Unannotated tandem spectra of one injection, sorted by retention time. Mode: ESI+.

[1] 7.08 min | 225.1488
85.065/8
95.086/9
107.086/13
109.101/100
119.086/7
121.101/17
131.086/7
147.117/20
149.096/29
161.133/8
165.128/12
189.127/16
207.138/17
225.149/33

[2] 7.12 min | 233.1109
83.086/3
145.101/2
151.033/66
159.117/2
173.096/2
173.133/1
187.112/1
233.111/100

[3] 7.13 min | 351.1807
101.060/100
107.086/12
119.086/12
121.101/12
135.081/12
145.101/12
159.117/12
171.117/12
269.154/12
273.148/15
287.164/21
315.158/18
333.169/26
351.179/27

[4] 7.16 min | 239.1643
95.086/34
97.065/35
105.034/81
113.060/23
119.086/36
121.101/27
123.080/82
133.101/33
137.096/26
155.107/23
163.075/71
193.159/91
221.154/91
239.164/100

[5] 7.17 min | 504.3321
81.070/7
83.049/6
93.070/8
105.070/6
109.065/9
109.101/5
110.096/89
121.101/6
123.081/5
135.081/7
161.097/7
430.334/8
486.321/30
504.333/100

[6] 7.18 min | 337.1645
107.085/40
119.086/44
121.101/40
151.075/44
217.123/46
231.138/42
235.133/59
245.153/49
259.133/53
273.148/49
301.143/42
319.154/78
319.191/40
337.163/100

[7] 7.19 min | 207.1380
107.086/32
109.101/59
119.085/29
121.101/26
123.080/27
147.081/22
147.117/60
149.096/32
151.075/73
161.133/32
165.127/61
179.143/24
189.127/63
207.138/100

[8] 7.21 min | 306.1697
81.071/7
93.071/10
105.070/8
143.086/6
151.075/8
197.133/9
199.148/6
207.117/10
215.143/8
225.128/37
243.138/34
271.133/28
289.143/100
306.169/5

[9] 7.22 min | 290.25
133.028/17
135.044/7
138.128/24
181.101/3
193.101/4
194.073/3
209.096/100
211.112/2
226.132/2
227.107/34
244.141/2
255.101/12
273.112/61
290.247/41

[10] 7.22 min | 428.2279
95.086/36
121.101/35
301.143/37
315.159/62
319.154/38
333.170/55
343.154/44
347.148/39
347.186/54
361.165/55
375.181/79
379.178/74
393.152/39
393.194/100

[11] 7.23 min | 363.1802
87.044/29
93.070/22
145.101/22
157.101/22
171.117/24
243.138/21
257.154/23
271.169/22
285.148/25
299.164/38
317.175/30
327.159/34
345.170/54
363.180/100

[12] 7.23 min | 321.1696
107.086/27
119.086/22
121.101/22
145.101/22
159.117/22
171.116/20
201.091/20
243.138/33
257.154/34
261.148/19
275.165/35
285.149/27
303.159/54
321.169/100

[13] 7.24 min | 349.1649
119.086/25
123.081/36
145.101/30
157.101/31
173.096/25
243.138/29
271.133/27
285.149/29
289.144/29
303.159/30
313.180/32
331.153/52
331.191/46
349.163/100

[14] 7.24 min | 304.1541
147.044/22
149.060/14
155.085/3
195.117/2
197.096/3
197.132/13
207.117/3
208.088/6
223.112/100
225.128/42
241.122/30
269.117/59
287.127/87
304.154/5

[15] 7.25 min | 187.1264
83.086/22
88.022/100
105.048/4
142.068/5
187.126/49

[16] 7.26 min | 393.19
87.044/49
93.070/33
119.086/28
133.101/28
145.101/28
157.101/29
255.137/32
297.148/30
315.159/39
329.175/39
347.186/29
357.169/33
375.179/46
393.190/100

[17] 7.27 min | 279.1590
107.086/38
119.086/38
145.101/46
149.023/41
159.081/51
159.117/44
173.096/43
173.132/47
187.112/32
219.102/42
219.138/55
233.154/53
261.149/79
279.159/100

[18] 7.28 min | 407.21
93.070/27
107.086/28
109.065/37
121.101/29
133.101/32
145.101/38
171.117/27
173.096/28
183.117/28
199.112/31
329.176/28
375.141/31
389.198/36
407.208/100

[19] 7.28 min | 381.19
81.070/33
107.085/38
157.101/34
171.117/32
173.096/33
187.112/41
243.138/32
285.148/43
299.164/37
303.159/43
317.175/37
331.154/32
363.180/42
381.189/100

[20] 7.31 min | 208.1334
84.960/39
100.076/11
102.970/8
120.981/3
125.986/6
135.044/83
143.997/15
208.133/100

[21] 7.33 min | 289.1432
81.070/21
93.070/54
105.070/42
107.086/19
119.049/21
147.044/22
151.075/22
197.133/46
207.117/41
215.143/30
225.128/100
243.138/67
271.133/42
289.143/49

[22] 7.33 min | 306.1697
93.070/10
105.070/9
147.044/7
151.075/8
197.132/18
207.117/13
215.143/8
219.174/100
225.127/44
243.138/30
253.122/7
271.133/63
289.143/80
306.169/8

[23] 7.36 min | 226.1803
81.070/29
83.086/24
93.070/12
95.086/23
97.101/17
100.112/27
107.086/21
121.101/16
127.075/49
163.148/33
180.175/73
181.159/12
208.170/9
226.181/100

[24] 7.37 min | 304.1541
147.044/19
149.060/13
195.117/4
197.096/4
197.132/18
207.117/4
208.088/5
223.112/100
225.128/51
241.122/33
251.107/4
269.117/70
287.128/67
304.155/6

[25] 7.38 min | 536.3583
81.034/2
81.070/3
82.065/2
91.054/2
93.070/4
95.085/2
105.070/2
109.065/3
110.096/61
430.332/7
448.343/13
500.337/5
518.348/16
536.358/100

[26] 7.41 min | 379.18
107.085/60
119.086/81
133.101/60
157.101/66
173.096/62
227.107/60
241.123/64
255.138/71
283.133/68
301.143/85
333.169/63
347.149/77
361.162/100
361.202/70

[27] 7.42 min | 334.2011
81.070/72
95.086/91
105.070/77
107.086/67
119.086/96
165.091/75
243.141/100
267.124/66
271.132/70
302.103/84
316.159/89
316.194/88
317.139/84
317.175/96

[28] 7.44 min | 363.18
107.086/21
119.086/20
145.101/19
157.101/22
159.117/18
225.128/19
239.143/23
243.138/20
285.149/31
299.164/36
317.175/31
327.159/28
345.169/42
363.179/100

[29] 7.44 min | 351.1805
93.070/30
107.086/32
145.101/29
157.102/28
171.117/29
245.154/33
255.139/28
259.133/29
273.149/34
287.164/47
315.159/30
333.170/51
333.206/30
351.179/100

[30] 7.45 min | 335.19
95.086/48
107.086/51
119.086/56
145.101/53
159.117/46
171.117/50
187.112/48
229.122/47
243.137/48
257.154/50
271.169/66
299.164/50
317.138/52
317.175/100

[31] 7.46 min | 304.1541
147.044/55
149.060/15
173.060/5
195.117/2
197.096/2
197.132/6
208.088/5
223.112/83
225.128/11
241.122/44
251.107/3
269.117/44
287.128/100
304.155/4

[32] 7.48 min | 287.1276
81.070/4
147.044/95
149.060/21
173.060/11
195.117/5
197.133/7
208.088/14
223.112/100
225.128/4
227.107/12
241.122/42
251.107/6
269.117/29
287.128/33

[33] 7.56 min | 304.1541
147.044/27
149.060/26
155.086/4
197.097/5
197.133/23
208.088/5
223.112/100
225.128/46
241.123/47
251.107/5
255.122/6
269.117/71
287.127/81
304.157/11

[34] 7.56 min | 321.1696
95.049/26
107.086/28
119.086/29
133.101/27
173.096/25
177.091/24
215.107/25
243.138/34
257.153/28
275.164/29
285.148/25
289.143/25
303.158/51
321.168/100

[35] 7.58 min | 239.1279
83.049/11
105.034/100
109.101/8
119.086/8
121.101/8
133.101/11
149.060/7
161.096/9
163.075/86
179.107/23
193.123/9
197.117/25
221.117/10
239.128/31

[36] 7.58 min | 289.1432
93.070/42
105.070/20
107.086/19
149.060/100
151.076/62
197.133/30
215.143/30
225.128/64
227.144/15
243.137/76
271.107/18
271.133/61
271.169/16
289.144/63

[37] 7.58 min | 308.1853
93.070/11
107.086/6
151.076/19
153.091/36
171.081/8
199.148/8
201.164/4
217.159/13
227.143/36
245.154/48
255.138/8
273.149/100
291.159/98
308.184/15

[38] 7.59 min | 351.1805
107.086/47
121.101/42
133.101/43
145.101/42
157.101/42
171.117/45
213.128/43
227.144/50
273.148/52
287.164/53
315.159/47
333.169/75
333.206/46
351.179/100

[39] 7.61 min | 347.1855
107.086/22
119.086/21
131.086/19
133.101/23
157.102/22
171.117/22
183.117/19
241.123/22
269.154/22
283.169/27
301.179/30
311.164/27
329.175/55
347.185/100

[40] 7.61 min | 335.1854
75.044/28
95.086/27
119.086/25
133.101/25
145.101/26
157.101/26
159.117/28
171.117/27
219.100/26
243.138/23
299.200/33
317.175/38
317.211/37
335.184/100

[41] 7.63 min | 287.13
147.044/78
149.060/17
159.117/4
173.060/9
175.016/12
195.117/7
197.096/5
197.132/10
208.088/14
223.112/100
241.123/36
251.106/5
269.117/25
287.128/24

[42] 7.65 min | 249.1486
83.086/8
95.049/100
107.085/11
111.080/13
119.086/9
133.101/10
153.091/9
171.117/9
189.091/10
189.127/12
203.143/9
207.138/12
231.138/17
249.148/82

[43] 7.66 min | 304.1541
81.070/6
147.044/57
149.060/14
175.016/6
197.133/11
223.112/88
225.128/7
237.113/6
241.122/49
251.107/6
255.123/6
269.117/78
287.127/100
304.156/15

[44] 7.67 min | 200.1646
81.070/97
85.065/51
91.054/10
95.086/100
97.065/8
99.080/9
105.070/14
119.086/15
121.101/13
123.117/16
137.133/9
147.117/58
165.128/42
183.138/20

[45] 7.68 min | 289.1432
81.070/18
93.070/89
105.070/30
107.086/27
121.065/26
147.044/24
149.060/19
151.076/74
197.133/27
207.117/29
225.128/78
243.138/69
271.133/22
289.143/100

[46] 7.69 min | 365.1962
95.086/46
107.086/39
119.086/43
133.101/42
145.101/42
159.117/44
171.117/40
213.128/39
227.107/40
287.164/53
301.179/55
329.174/61
347.186/80
365.196/100

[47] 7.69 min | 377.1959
81.070/20
107.085/24
109.065/21
119.086/22
145.101/20
171.117/24
187.111/19
229.122/20
299.164/31
313.179/23
341.176/26
345.170/19
359.186/42
377.195/100

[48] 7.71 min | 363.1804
107.086/22
119.085/23
133.102/22
161.096/21
257.154/21
271.169/28
281.154/25
285.148/33
299.164/36
303.159/22
317.175/24
327.159/26
345.170/67
363.180/100

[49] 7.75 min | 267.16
93.070/28
95.086/26
97.065/34
107.086/27
147.117/26
161.133/26
189.128/40
193.122/35
207.138/85
217.123/58
231.138/26
235.133/100
249.148/43
267.160/100

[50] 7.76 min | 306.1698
81.070/4
93.070/21
105.070/7
107.086/6
121.065/5
147.044/7
149.060/6
151.075/32
197.132/7
207.117/8
225.128/26
243.138/43
271.133/22
289.143/100

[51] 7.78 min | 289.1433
93.070/100
105.070/31
107.086/27
121.065/21
149.060/22
151.076/83
155.086/14
197.133/23
207.117/24
215.143/14
225.128/59
243.138/61
271.133/26
289.144/64

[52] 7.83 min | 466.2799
84.043/7
102.053/10
119.084/4
124.074/8
125.058/3
133.099/3
142.085/8
222.150/5
234.149/9
353.173/2
385.200/3
431.205/4
448.270/100
466.281/70

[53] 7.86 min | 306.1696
81.070/7
93.070/15
105.070/14
107.086/7
119.049/6
147.044/7
149.060/11
151.076/27
197.133/11
207.117/14
225.128/44
243.138/49
271.133/32
289.143/100

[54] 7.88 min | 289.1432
93.070/73
105.070/47
107.086/34
109.065/29
149.060/40
151.075/100
157.101/26
197.133/42
207.117/34
225.128/80
243.138/76
271.133/41
271.169/24
289.143/89

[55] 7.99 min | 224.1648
136.076/2
150.091/3
152.107/4
163.099/4
164.107/24
178.123/5
180.138/1
206.154/69
224.165/100

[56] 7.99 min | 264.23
81.070/2
95.086/3
109.101/2
219.175/100
264.233/38

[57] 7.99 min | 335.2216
95.086/43
107.086/37
157.101/34
159.117/33
173.133/36
205.122/37
219.138/48
243.138/36
271.169/30
299.200/52
305.211/41
317.175/45
317.211/100
335.222/58

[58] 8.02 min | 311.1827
95.086/11
105.070/11
107.086/13
109.065/13
119.086/14
121.101/14
123.081/11
133.101/12
145.101/12
173.096/11
205.123/12
233.117/11
233.153/11
311.183/100

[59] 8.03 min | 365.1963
81.070/26
107.086/24
119.086/24
125.060/27
139.076/26
147.117/41
273.185/49
283.169/28
287.164/27
291.195/29
301.180/62
319.190/34
347.186/100
365.196/54

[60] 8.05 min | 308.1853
93.070/5
107.086/4
123.081/4
151.076/20
153.091/30
177.091/3
199.148/2
217.159/3
227.143/10
245.154/28
273.149/13
291.159/100

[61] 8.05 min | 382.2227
125.060/7
139.076/9
147.117/10
195.138/8
217.123/8
255.175/7
273.185/19
283.169/7
291.195/17
301.180/26
319.190/18
329.175/7
347.186/100
365.197/55

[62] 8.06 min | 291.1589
93.070/24
95.086/15
105.070/15
107.086/20
123.081/19
151.076/56
153.091/63
157.101/16
177.091/17
199.148/14
227.144/27
245.154/53
273.148/33
291.159/100

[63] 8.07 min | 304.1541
147.044/42
149.060/12
173.060/3
207.117/3
208.088/3
223.112/100
241.122/37
269.117/21
287.128/67
304.154/2

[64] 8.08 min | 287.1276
147.044/55
149.060/17
157.101/4
173.060/3
195.117/4
207.117/4
208.089/8
223.112/100
227.108/3
227.144/3
241.123/20
269.117/10
269.153/3
287.128/22

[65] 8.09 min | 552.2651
87.044/32
105.055/6
155.070/100
173.081/24
191.092/11
241.107/12
259.118/28
277.128/9
345.155/13
363.165/7
447.346/3

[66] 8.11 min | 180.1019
120.044/6
137.047/28
152.071/86
165.079/24
180.102/100

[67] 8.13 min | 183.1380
81.070/4
91.054/7
93.070/100
95.086/3
105.070/8
107.086/5
109.101/3
123.117/6
125.096/71
133.101/52
151.112/21
165.128/2
183.138/4

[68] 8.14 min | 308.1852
93.070/8
107.086/6
123.080/4
151.075/21
153.091/48
177.091/4
199.148/6
217.159/5
224.119/5
227.143/20
245.154/58
273.148/33
291.159/100
308.188/6

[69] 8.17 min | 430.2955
81.070/12
93.070/18
95.049/17
96.081/79
107.086/16
109.065/16
109.101/12
112.076/80
119.086/14
121.065/12
121.101/13
133.101/10
135.080/12
430.295/100

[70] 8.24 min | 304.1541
147.044/51
149.060/40
173.060/3
195.117/2
197.132/2
207.117/6
208.089/4
223.112/100
225.128/3
241.122/41
251.107/2
269.117/19
287.128/62
304.154/4

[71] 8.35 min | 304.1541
147.044/100
149.060/10
173.060/4
223.112/48
241.122/51
269.117/19
287.127/68
304.154/3

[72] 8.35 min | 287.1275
147.044/100
149.060/9
173.060/5
208.088/3
223.112/34
241.122/19
269.117/4
287.128/15

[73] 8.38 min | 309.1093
95.086/6
107.086/6
123.080/7
133.101/6
149.023/9
161.096/6
203.107/6
231.138/7
232.142/6
245.154/5
277.143/6
291.158/7
291.195/7
309.109/100

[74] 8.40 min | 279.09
107.086/3
131.086/3
145.102/3
149.024/4
159.117/3
201.127/3
219.057/23
219.138/3
233.154/4
233.190/10
234.193/60
261.149/5
261.185/3
279.093/100

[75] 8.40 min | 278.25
162.104/2
163.112/4
233.190/100
278.248/50

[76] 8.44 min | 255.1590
95.086/5
107.086/3
109.101/17
125.096/4
135.080/4
137.096/6
139.075/11
149.133/12
151.148/11
167.143/8
191.143/4
193.159/4
195.138/100
255.159/9

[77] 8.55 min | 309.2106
81.070/4
95.086/3
133.101/3
145.054/44
147.116/3
161.097/3
171.117/3
189.127/3
217.123/4
227.133/79
231.138/4
249.148/3
277.143/3
309.210/100

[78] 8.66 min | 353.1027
81.070/2
98.097/100
107.085/2
119.086/2
121.101/2
125.107/2
133.101/2
239.158/76
272.138/62
273.145/5
288.134/4
289.140/13
353.103/34

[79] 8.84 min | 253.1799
85.065/7
95.049/89
107.086/5
109.065/5
119.086/7
121.101/10
127.075/100
145.101/6
161.133/6
163.112/8
179.143/8
185.133/5
203.143/8
221.154/11

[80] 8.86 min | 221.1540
93.070/15
95.049/100
95.086/11
105.070/10
107.086/10
119.086/13
133.101/10
145.101/10
161.096/11
161.133/15
163.112/11
185.133/15
203.143/25
221.154/37

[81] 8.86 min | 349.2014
193.086/44
203.107/52
211.148/42
219.102/52
221.117/36
229.123/39
257.154/100
271.170/38
275.164/48
285.185/48
303.195/35
313.180/54
331.190/70
349.201/100

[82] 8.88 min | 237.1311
145.101/5
149.042/12
159.117/5
162.050/3
163.058/21
163.112/13
177.074/38
177.128/11
186.141/4
190.081/4
191.089/10
205.123/5
220.129/6
237.130/100

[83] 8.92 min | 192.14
100.076/5
111.999/2
119.049/100
121.005/30
130.010/52
135.021/3
139.015/7
144.024/6
149.024/6
150.027/4
151.028/15
153.026/6
158.042/2
192.138/79

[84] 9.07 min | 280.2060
81.070/1
95.086/1
231.138/1
239.147/1
250.160/1
280.207/100

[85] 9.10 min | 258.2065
81.070/9
83.086/6
95.086/8
97.101/5
107.086/8
121.101/7
163.148/20
173.133/8
180.175/21
181.159/10
208.170/5
223.170/11
226.180/100
241.180/5

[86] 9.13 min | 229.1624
77.006/6
81.070/8
83.086/7
91.021/4
95.086/11
97.101/8
105.037/3
109.101/13
111.117/2
119.053/1
123.117/12
137.133/2
179.180/5
229.162/100

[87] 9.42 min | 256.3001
144.175/13
256.300/100

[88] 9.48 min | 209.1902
83.086/18
85.101/13
93.070/9
95.086/36
107.086/21
109.101/18
111.081/11
121.101/15
125.096/40
135.117/36
153.128/76
163.028/16
167.143/11
209.190/100

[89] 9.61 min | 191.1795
79.054/6
83.086/18
91.054/13
93.070/24
105.070/11
107.086/51
109.101/4
119.086/30
120.093/6
121.101/33
133.101/8
135.117/100
149.133/12
191.179/19

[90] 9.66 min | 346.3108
83.086/2
95.086/3
107.086/2
109.101/2
114.128/49
135.081/2
135.117/5
153.128/2
163.112/3
177.128/3
191.180/3
233.190/61
328.299/2
346.310/100

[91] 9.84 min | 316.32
85.101/8
88.076/51
106.086/100
298.304/5
316.319/44

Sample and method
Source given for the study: environmental samples
Mass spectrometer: Q Exactive
This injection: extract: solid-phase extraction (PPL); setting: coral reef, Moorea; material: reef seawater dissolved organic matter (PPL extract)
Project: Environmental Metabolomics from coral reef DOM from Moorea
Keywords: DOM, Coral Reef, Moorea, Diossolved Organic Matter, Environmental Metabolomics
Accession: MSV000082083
